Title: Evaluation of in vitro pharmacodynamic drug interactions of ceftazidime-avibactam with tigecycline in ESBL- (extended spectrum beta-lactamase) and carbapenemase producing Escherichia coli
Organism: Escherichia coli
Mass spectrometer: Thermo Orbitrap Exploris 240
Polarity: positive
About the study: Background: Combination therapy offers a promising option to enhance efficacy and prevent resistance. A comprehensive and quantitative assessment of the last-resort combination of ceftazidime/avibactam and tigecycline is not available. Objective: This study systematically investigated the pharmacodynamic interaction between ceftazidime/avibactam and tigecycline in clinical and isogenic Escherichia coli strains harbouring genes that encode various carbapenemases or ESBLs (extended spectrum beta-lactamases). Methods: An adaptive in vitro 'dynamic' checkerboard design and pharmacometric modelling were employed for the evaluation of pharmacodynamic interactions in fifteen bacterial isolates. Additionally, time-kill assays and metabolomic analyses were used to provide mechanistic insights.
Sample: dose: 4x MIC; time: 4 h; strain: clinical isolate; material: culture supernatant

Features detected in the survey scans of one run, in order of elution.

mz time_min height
227.1389 12.79 6.5e5
235.0924 12.81 1.6e6
267.1086 12.81 1.2e6
590.7884 12.81 6.0e5
271.1035 12.81 5.7e5
421.1862 12.82 2.0e6
532.2832 12.82 8.2e5
262.1395 12.82 7.6e5
385.1956 12.82 5.6e5
367.1974 12.84 1.5e6
393.1802 12.84 5.7e5
148.0603 12.87 9.3e5
212.0665 12.87 6.1e5
245.0767 12.89 1.0e6
255.0467 12.89 5.2e5
118.0861 12.90 4.1e6
416.7479 12.90 6.9e5
310.1872 12.92 3.0e6
90.0548 12.92 2.2e6
386.2146 12.92 1.9e6
120.0807 12.92 1.5e6
285.2032 12.92 1.5e6
374.2146 12.92 1.2e6
143.1052 12.92 6.2e5
72.0807 12.93 2.9e6
227.1138 12.93 1.2e6
278.1530 12.93 6.7e5
221.0768 12.93 6.0e5
284.1715 12.93 5.0e5
175.1130 12.96 2.5e6
523.3418 12.99 4.1e6
157.1083 12.99 2.2e6
697.4528 12.99 1.5e6
197.1007 12.99 9.9e5
180.1354 12.99 8.5e5
355.2504 12.99 8.2e5
60.0555 12.99 8.0e5
112.0868 12.99 6.3e5
371.2124 12.99 6.1e5
364.1348 12.99 5.8e5
72.0806 13.01 3.2e6
130.0974 13.01 1.7e6
512.2934 13.01 5.5e5
118.0861 13.02 4.0e6
150.0582 13.02 3.3e6
115.0865 13.02 9.8e5
175.1264 13.02 9.7e5
171.1491 13.02 8.8e5
175.1219 13.04 5.8e6
70.0650 13.04 4.7e6
399.2382 13.04 2.4e6
86.0963 13.05 6.2e6
175.0883 13.05 7.6e5
416.2250 13.05 6.6e5
633.3383 13.05 5.7e5
375.2236 13.07 1.3e6
72.0807 13.09 3.6e6
90.0548 13.09 2.0e6
285.0844 13.09 1.1e6
132.1323 13.10 1.4e6
114.1024 13.10 1.2e6
103.1206 13.13 1.0e6
401.2141 13.13 7.4e5
429.2454 13.15 5.5e5
228.4184 13.16 5.0e5
372.2239 13.18 5.9e5
303.1120 13.19 1.1e6
69.0698 13.19 1.1e6
70.0650 13.21 2.9e6
104.1199 13.21 9.7e5
244.1654 13.23 4.1e6
87.0933 13.23 1.5e6
86.0852 13.23 1.4e6
213.0981 13.23 1.2e6
512.2822 13.23 1.2e6
797.4140 13.23 5.0e5
84.0804 13.26 1.5e6
249.0716 13.26 5.0e5
346.2083 13.27 2.6e6
84.0807 13.27 2.3e6
286.1509 13.27 5.2e5
272.1716 13.29 1.3e6
161.1283 13.29 9.7e5
103.1252 13.30 8.4e5
655.3402 13.30 5.7e5
439.2184 13.32 3.8e6
147.1153 13.32 2.4e6
147.1096 13.32 1.2e6
317.1929 13.32 9.0e5
569.7775 13.32 8.2e5
371.2321 13.32 7.2e5
373.2081 13.32 6.1e5
147.1185 13.32 5.6e5
70.0650 13.33 3.7e6
358.2083 13.33 1.4e6
148.1097 13.33 1.4e6
86.1073 13.33 8.5e5
89.0974 13.33 5.8e5
225.1266 13.35 4.4e6
129.1021 13.35 3.8e6
136.1062 13.35 3.1e6
542.2926 13.35 1.6e6
396.2366 13.35 8.7e5
459.2670 13.35 6.8e5
467.2244 13.35 5.6e5
152.1294 13.35 5.4e5
277.1392 13.36 2.0e6
333.2130 13.38 5.1e6
375.2236 13.40 3.7e6
490.2504 13.40 3.1e6
262.1396 13.40 8.9e5
331.2086 13.41 1.4e6
507.2775 13.43 2.4e6
557.3036 13.43 2.2e6
218.1498 13.44 2.4e6
494.3081 13.44 8.5e5
695.3279 13.44 7.3e5
388.2190 13.44 6.6e5
376.2189 13.44 6.3e5
86.0982 13.47 9.3e5
258.1447 13.47 7.3e5
241.0311 13.47 6.9e5
249.0452 13.49 1.7e6
245.0381 13.49 1.1e6
662.3117 13.49 5.6e5
247.6578 13.49 4.9e5
70.0650 13.50 3.1e6
304.1614 13.52 1.5e6
304.1744 13.52 5.7e5
150.0582 13.53 2.7e6
131.1178 13.53 9.0e5
70.0650 13.55 3.4e6
285.2031 13.55 3.4e6
143.1052 13.55 6.7e5
100.0756 13.56 7.9e5
526.2432 13.56 6.5e5
329.1930 13.56 5.0e5
213.0981 13.58 4.8e6
690.3121 13.58 9.8e5
276.1664 13.60 2.4e6
501.3756 13.60 1.1e6
289.1868 13.60 7.9e5
290.1457 13.61 7.3e5
251.1916 13.61 6.2e5
397.2557 13.63 2.7e6
427.7092 13.66 1.0e6
360.1988 13.66 8.8e5
354.1771 13.66 8.1e5
409.7527 13.66 7.4e5
247.1533 13.67 6.7e5
243.1087 13.67 5.2e5
276.1552 13.69 2.0e6
72.0807 13.70 3.1e6
766.8695 13.70 5.4e5
490.2504 13.72 2.0e6
87.0997 13.72 1.7e6
421.2117 13.72 5.4e5
74.0599 13.72 5.4e5
70.0650 13.73 5.9e6
301.2232 13.73 3.0e6
90.0548 13.73 2.1e6
129.1021 13.75 3.0e6
262.1395 13.75 2.6e6
118.0861 13.76 4.0e6
87.0996 13.76 1.5e6
481.3162 13.76 6.5e5
72.0806 13.78 2.8e6
240.1706 13.78 8.0e5
258.1943 13.78 7.4e5
129.1021 13.80 3.8e6
588.4073 13.80 3.7e6
294.7074 13.80 2.4e6
218.1498 13.81 6.1e6
90.0548 13.81 2.0e6
439.1951 13.81 6.4e5
150.0582 13.83 2.9e6
577.7750 13.83 7.2e5
450.7120 13.83 6.3e5
526.2979 13.83 5.1e5
318.2133 13.83 4.9e5
72.0807 13.84 2.8e6
266.1660 13.84 6.9e5
90.0548 13.86 2.0e6
425.2618 13.87 4.0e6
243.1087 13.87 1.2e6
213.1346 13.87 1.2e6
277.1636 13.87 9.5e5
512.2824 13.87 8.8e5
374.2146 13.87 6.9e5
256.6450 13.89 6.6e5
390.2095 13.89 6.1e5
118.0861 13.90 3.6e6
425.2142 13.90 7.2e5
200.1393 13.92 2.0e6
219.1472 13.92 9.4e5
240.1317 13.92 7.2e5
436.1988 13.92 5.1e5
690.3121 13.93 2.4e6
360.1988 13.93 1.3e6
467.7058 13.93 5.9e5
479.2226 13.95 5.2e5
218.1568 13.98 5.9e5
218.1444 13.98 5.4e5
70.0650 14.00 4.2e6
118.0861 14.00 3.8e6
72.0806 14.00 3.0e6
150.0582 14.00 2.7e6
104.0705 14.00 2.0e6
90.0548 14.00 1.9e6
84.0807 14.00 9.8e5
691.3148 14.00 6.8e5
201.1233 14.01 3.0e6
218.1553 14.03 6.2e5
150.0582 14.04 3.0e6
90.0548 14.04 2.3e6
294.1480 14.07 4.0e6
577.2822 14.07 6.2e5
724.3726 14.07 5.5e5
270.1422 14.07 4.9e5
186.0160 14.09 1.2e6
87.0997 14.09 9.7e5
118.0861 14.10 4.0e6
72.0807 14.10 2.8e6
230.1498 14.10 9.9e5
334.1607 14.10 7.4e5
249.1578 14.12 6.9e5
489.2414 14.12 5.5e5
606.8199 14.14 5.0e5
393.1987 14.14 4.9e5
405.2091 14.15 9.1e5
252.1630 14.15 6.0e5
405.1979 14.15 5.9e5
186.0161 14.17 4.0e6
503.3185 14.17 8.4e5
371.0250 14.17 5.4e5
88.0392 14.18 1.8e6
361.1829 14.20 4.1e6
72.0807 14.20 3.0e6
275.1713 14.20 1.1e6
303.1774 14.20 1.0e6
465.2197 14.20 5.1e5
559.7885 14.20 4.9e5
425.2143 14.21 3.2e6
718.8650 14.24 1.9e6
532.2723 14.24 6.9e5
332.1927 14.24 5.6e5
573.2987 14.27 1.8e6
104.0706 14.27 1.8e6
130.0861 14.27 1.3e6
163.1076 14.29 4.4e6
333.1880 14.29 1.2e6
494.3084 14.29 9.2e5
222.6557 14.29 6.6e5
186.1236 14.29 6.1e5
347.1925 14.29 5.8e5
428.7354 14.29 5.7e5
84.0807 14.29 5.5e5
318.2134 14.30 1.1e6
261.1557 14.30 1.0e6
100.0756 14.30 8.1e5
145.0971 14.30 7.9e5
128.0705 14.30 7.2e5
338.1822 14.32 3.5e6
529.7409 14.32 5.6e5
276.1553 14.35 6.6e6
90.0549 14.35 1.9e6
104.0705 14.35 1.8e6
190.6182 14.35 8.4e5
377.2030 14.35 6.9e5
103.1229 14.37 3.6e6
285.1655 14.38 2.1e6
328.0631 14.38 8.8e5
275.2076 14.38 8.8e5
668.9932 14.38 7.2e5
397.2422 14.38 6.4e5
310.1760 14.40 3.0e6
297.0481 14.40 2.0e6
570.7854 14.40 6.8e5
652.8200 14.41 1.1e6
700.3532 14.41 6.1e5
70.0650 14.43 3.5e6
447.2309 14.43 1.3e6
669.3274 14.43 8.3e5
72.0807 14.44 6.7e6
190.6182 14.44 2.4e6
90.0549 14.46 2.2e6
397.2692 14.46 9.3e5
699.8514 14.46 8.4e5
322.7080 14.47 1.2e6
269.1607 14.47 7.9e5
613.3297 14.47 5.7e5
199.1315 14.49 5.6e6
190.6182 14.49 3.2e6
391.1936 14.49 2.1e6
319.1723 14.49 1.1e6
419.2375 14.49 9.7e5
590.8067 14.49 9.2e5
103.1230 14.50 2.9e6
360.1989 14.50 2.6e6
793.5033 14.50 6.7e5
397.2384 14.52 9.3e5
84.0807 14.52 5.7e5
89.1072 14.53 3.3e6
416.2979 14.55 6.2e6
208.6526 14.55 4.1e6
551.3032 14.56 2.1e6
305.1586 14.56 1.3e6
277.1526 14.56 1.1e6
251.1665 14.56 7.2e5
607.3157 14.56 6.1e5
259.1288 14.58 8.3e5
84.0807 14.58 6.5e5
298.1372 14.58 6.5e5
547.2467 14.58 5.2e5
361.1829 14.58 4.9e5
72.0814 14.60 6.4e5
218.1499 14.64 4.4e6
222.6557 14.64 6.5e5
276.1661 14.66 2.3e6
216.1342 14.66 1.1e6
235.1419 14.66 6.6e5
256.1267 14.66 5.1e5
234.1524 14.66 5.0e5
104.0705 14.67 1.8e6
120.0654 14.67 1.2e6
639.8124 14.67 7.8e5
103.1229 14.69 3.3e6
363.1874 14.69 6.6e5
471.3288 14.70 7.2e5
333.1767 14.70 5.2e5
257.0533 14.70 5.0e5
266.1661 14.72 1.4e6
291.1661 14.72 1.1e6
531.3247 14.72 8.6e5
494.2461 14.73 7.2e5
503.3186 14.75 8.4e5
427.0952 14.75 7.3e5
402.2096 14.75 5.8e5
275.1713 14.76 3.2e6
303.1774 14.76 2.3e6
147.1127 14.76 1.5e6
828.4019 14.76 8.8e5
510.2160 14.76 5.7e5
388.2918 14.78 1.2e6
166.0862 14.81 5.1e6
248.1604 14.81 3.1e6
632.3720 14.81 7.4e5
316.6899 14.83 2.4e6
719.8546 14.83 1.8e6
118.0862 14.84 3.8e6
262.1397 14.84 3.7e6
480.2393 14.84 1.2e6
433.2041 14.84 7.6e5
573.2888 14.84 6.4e5
287.1482 14.84 6.0e5
70.0650 14.86 3.6e6
290.1458 14.86 3.3e6
150.0582 14.86 2.9e6
90.0549 14.86 2.0e6
416.2980 14.86 1.8e6
374.2762 14.87 1.5e6
294.6768 14.87 5.1e5
119.1178 14.89 3.8e6
147.1127 14.89 1.6e6
102.0913 14.89 1.2e6
208.6527 14.89 1.2e6
217.1183 14.89 1.0e6
129.1022 14.89 8.3e5
377.1667 14.89 6.6e5
84.0807 14.90 1.1e6
405.1981 14.90 5.9e5
431.2361 14.90 5.5e5
235.1423 14.90 5.3e5
513.2722 14.90 5.1e5
104.0705 14.92 1.8e6
120.0807 14.92 1.5e6
445.3133 14.93 8.1e5
261.1557 14.97 7.9e5
361.1830 15.00 2.0e6
436.7328 15.00 8.0e5
72.0807 15.01 3.5e6
147.1127 15.04 1.4e6
333.1767 15.04 6.0e5
391.1823 15.06 2.2e6
90.0548 15.06 1.9e6
104.0705 15.06 1.7e6
304.1614 15.09 5.1e6
281.1514 15.09 6.4e5
315.7002 15.09 5.6e5
174.1348 15.12 3.2e6
103.1229 15.12 2.6e6
187.1077 15.12 1.4e6
276.1553 15.13 6.1e6
147.1127 15.17 1.4e6
325.1605 15.17 9.4e5
363.1874 15.17 6.7e5
74.0599 15.17 5.7e5
555.2884 15.20 6.9e5
349.1717 15.20 5.4e5
290.1458 15.21 5.9e5
